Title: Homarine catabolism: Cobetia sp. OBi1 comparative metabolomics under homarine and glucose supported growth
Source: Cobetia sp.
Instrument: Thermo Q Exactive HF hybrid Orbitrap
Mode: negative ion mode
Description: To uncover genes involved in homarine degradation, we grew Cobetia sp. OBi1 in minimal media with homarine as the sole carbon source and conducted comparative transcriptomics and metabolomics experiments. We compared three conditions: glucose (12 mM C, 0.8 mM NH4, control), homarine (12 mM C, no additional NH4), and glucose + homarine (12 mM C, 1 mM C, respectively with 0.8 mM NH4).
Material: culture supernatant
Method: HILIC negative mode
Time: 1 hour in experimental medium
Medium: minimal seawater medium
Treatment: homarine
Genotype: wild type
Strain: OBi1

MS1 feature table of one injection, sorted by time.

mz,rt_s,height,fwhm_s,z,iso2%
132.029,689,6.9e4,12,-,-
104.034,689,6.3e4,16,-,-
227.058,689,5.9e4,14,-,-
96.969,689,5.4e4,24,-,-
61.011,689,5.1e4,10,-,-
216.981,691,1.4e5,16,-,-
231.022,691,8.9e4,4,-,-
202.073,691,6.2e4,9,-,-
180.958,692,1.2e5,125,-,-
239.140,692,7.0e4,20,-,-
336.328,692,6.2e4,21,-,-
204.997,692,5.8e4,6,-,-
402.984,694,2.5e5,12,-,-
184.020,694,2.1e5,13,-,-
163.062,694,2.1e5,25,-,-
102.055,694,1.6e5,14,-,-
480.962,694,1.1e5,11,-,-
204.501,694,1.0e5,18,-,-
114.506,694,7.9e4,16,-,-
227.621,694,7.8e4,24,-,-
113.023,694,5.6e4,32,-,-
150.938,694,5.5e4,6,-,-
72.992,694,5.1e4,10,-,-
213.074,695,3.2e5,8,-,-
341.110,695,2.0e5,21,-,-
152.483,695,6.4e4,4,-,-
191.975,695,5.9e4,25,-,-
137.940,696,2.6e5,11,-,-
115.003,696,9.2e4,14,-,-
61.115,696,2.4e5,17,-,-
186.025,696,6.1e4,11,-,-
193.014,697,1.1e5,11,-,-
143.071,697,7.6e4,9,-,-
128.034,698,1.2e5,17,-,-
79.956,698,6.8e4,48,-,-
181.014,699,3.5e5,24,-,-
159.029,699,1.1e5,16,-,-
152.971,699,6.4e4,21,-,-
187.062,701,9.6e4,36,-,-
61.004,701,8.2e4,15,-,-
61.036,701,7.4e4,6,-,-
190.073,701,7.1e4,9,-,-
96.008,703,6.6e4,49,-,-
234.921,703,6.0e4,7,-,-
194.940,703,5.7e4,26,-,-
252.931,704,8.7e4,8,-,-
121.051,705,2.4e5,19,-,-
131.035,705,2.3e5,10,-,-
172.062,705,9.7e4,8,-,-
391.942,705,9.4e4,20,-,-
149.046,705,9.1e4,15,-,-
108.019,705,8.8e4,12,-,-
185.083,705,8.1e4,16,-,-
157.011,705,8.0e4,32,-,-
258.922,705,7.8e4,54,-,-
125.035,705,7.2e4,6,-,-
146.072,705,7.0e4,27,-,-
272.024,705,5.6e4,19,-,-
214.934,705,5.2e4,37,-,-
269.013,706,2.1e5,10,-,-
191.056,706,8.6e4,9,-,-
212.132,706,8.0e4,29,-,-
337.907,706,6.1e4,6,-,-
136.942,706,5.9e4,23,-,-
129.030,706,5.4e4,16,-,-
174.974,706,5.2e4,7,-,-
188.954,707,7.7e4,17,-,-
93.020,707,4.8e4,11,-,-
173.977,708,6.7e4,10,-,-
141.001,709,1.8e5,59,-,-
344.999,709,8.4e4,13,-,-
96.056,709,7.7e4,27,-,-
114.934,709,5.1e4,10,-,-
214.081,710,2.8e5,24,-,-
241.998,710,6.5e4,8,-,-
223.987,710,6.0e4,7,-,-
214.080,710,3.2e5,70,-,-
191.999,710,5.5e4,15,-,-
61.017,711,2.5e5,16,-,-
72.992,711,6.3e4,30,-,-
315.043,712,1.8e5,10,-,-
120.994,712,1.6e5,10,-,-
249.971,712,6.6e4,44,-,-
239.141,712,4.7e4,26,-,-
234.921,712,4.7e4,5,-,-
227.002,713,2.0e5,9,-,-
152.970,713,5.1e4,6,-,-
166.014,714,2.4e5,10,-,-
141.001,714,1.7e5,19,-,-
132.029,714,1.3e5,13,-,-
227.617,714,7.9e4,36,-,-
61.027,714,7.2e4,36,-,-
283.630,714,5.8e4,85,-,-
92.024,715,3.7e5,5,-,-
148.051,715,3.6e5,5,-,-
134.035,715,2.8e5,5,-,-
122.035,715,2.7e5,5,-,-
105.045,715,2.5e5,9,-,-
130.040,715,2.4e5,4,-,-
136.051,715,2.4e5,5,-,-
163.062,715,2.3e5,5,-,-
81.045,715,2.0e5,6,-,-
95.024,715,2.0e5,5,-,-
133.051,715,1.9e5,8,-,-
107.024,715,1.8e5,5,-,-
175.062,715,1.7e5,9,-,-
110.035,715,1.7e5,6,-,-
111.055,715,1.6e5,5,-,-
97.040,715,1.5e5,8,-,-
108.019,715,1.5e5,7,-,-
138.067,715,1.2e5,5,-,-
198.079,715,1.2e5,8,-,-
172.062,715,1.1e5,5,-,-
121.040,715,1.0e5,5,-,-
111.019,715,1.0e5,8,-,-
67.029,715,9.0e4,9,-,-
135.056,715,5.8e4,7,-,-
65.013,716,3.6e5,5,-,-
68.013,716,3.1e5,5,-,-
66.009,716,2.5e5,4,-,-
82.029,716,2.1e5,9,-,-
65.997,716,1.2e5,9,-,-
125.035,716,9.1e4,9,-,-
134.072,716,9.0e4,7,-,-
114.935,718,5.5e4,8,-,-
146.072,719,9.2e4,7,-,-
272.925,719,5.8e4,21,-,-
249.971,719,5.1e4,6,-,-
131.036,720,2.7e5,10,-,-
90.009,720,1.8e5,7,-,-
133.984,720,1.3e5,101,-,-
95.951,720,9.9e4,32,-,-
190.073,720,7.4e4,8,-,-
115.003,720,6.1e4,33,-,-
146.035,720,5.6e4,18,-,-
172.976,721,1.4e5,96,-,-
177.040,721,7.3e4,11,-,-
198.956,723,1.1e5,33,-,-
181.014,723,1.1e5,12,-,-
206.952,723,9.3e4,52,-,-
157.011,724,6.9e4,6,-,-
159.067,725,1.7e5,9,-,-
192.972,725,9.0e4,37,-,-
200.094,725,7.6e4,13,-,-
65.013,725,3.8e5,4,-,-
92.024,725,3.6e5,4,-,-
136.051,725,3.1e5,4,-,-
121.051,725,3.0e5,6,-,-
148.051,725,3.0e5,9,-,-
163.062,725,2.7e5,10,-,-
228.982,725,2.5e5,15,-,-
124.051,725,2.4e5,5,-,-
66.009,725,2.3e5,9,-,-
157.051,725,2.2e5,9,-,-
95.024,725,2.1e5,9,-,-
150.067,725,2.0e5,5,-,-
110.035,725,1.9e5,5,-,-
186.078,725,1.8e5,6,-,-
189.078,725,1.6e5,5,-,-
107.024,725,1.6e5,9,-,-
190.975,725,1.6e5,103,-,-
177.078,725,1.6e5,4,-,-
162.067,725,1.4e5,6,-,-
65.997,725,1.3e5,8,-,-
137.035,725,1.1e5,23,-,-
144.056,725,1.0e5,9,-,-
149.046,725,1.0e5,10,-,-
212.873,725,8.2e4,43,-,-
173.083,725,7.8e4,21,-,-
173.046,725,7.1e4,9,-,-
184.063,725,6.4e4,6,-,-
84.019,725,5.9e4,7,-,-
250.146,725,5.4e4,18,-,-
164.082,725,5.2e4,7,-,-
135.035,725,5.1e4,36,-,-
178.001,726,5.8e4,8,-,-
195.906,727,6.2e4,24,-,-
158.016,727,6.0e4,23,-,-
119.024,727,5.5e4,8,-,-
200.997,729,7.1e4,10,-,-
63.991,729,5.2e4,6,-,-
115.076,730,2.2e5,200,-,-
82.960,730,6.5e4,82,-,-
61.027,732,7.7e4,13,-,-
227.202,733,4.7e4,10,-,-
148.961,734,2.0e5,159,-,-
102.027,734,1.4e5,7,-,-
145.014,734,1.0e5,10,-,-
202.018,735,3.4e5,15,-,-
120.037,735,1.3e5,11,-,-
272.024,735,7.2e4,10,-,-
129.019,735,6.7e4,17,-,-
123.901,735,5.3e4,20,-,-
99.008,735,5.1e4,15,-,-
147.029,736,3.1e5,17,-,-
184.991,736,5.8e4,15,-,-
167.997,737,8.0e4,7,-,-
227.620,737,7.7e4,19,-,-
210.996,737,5.9e4,9,-,-
214.080,738,2.9e5,15,-,-
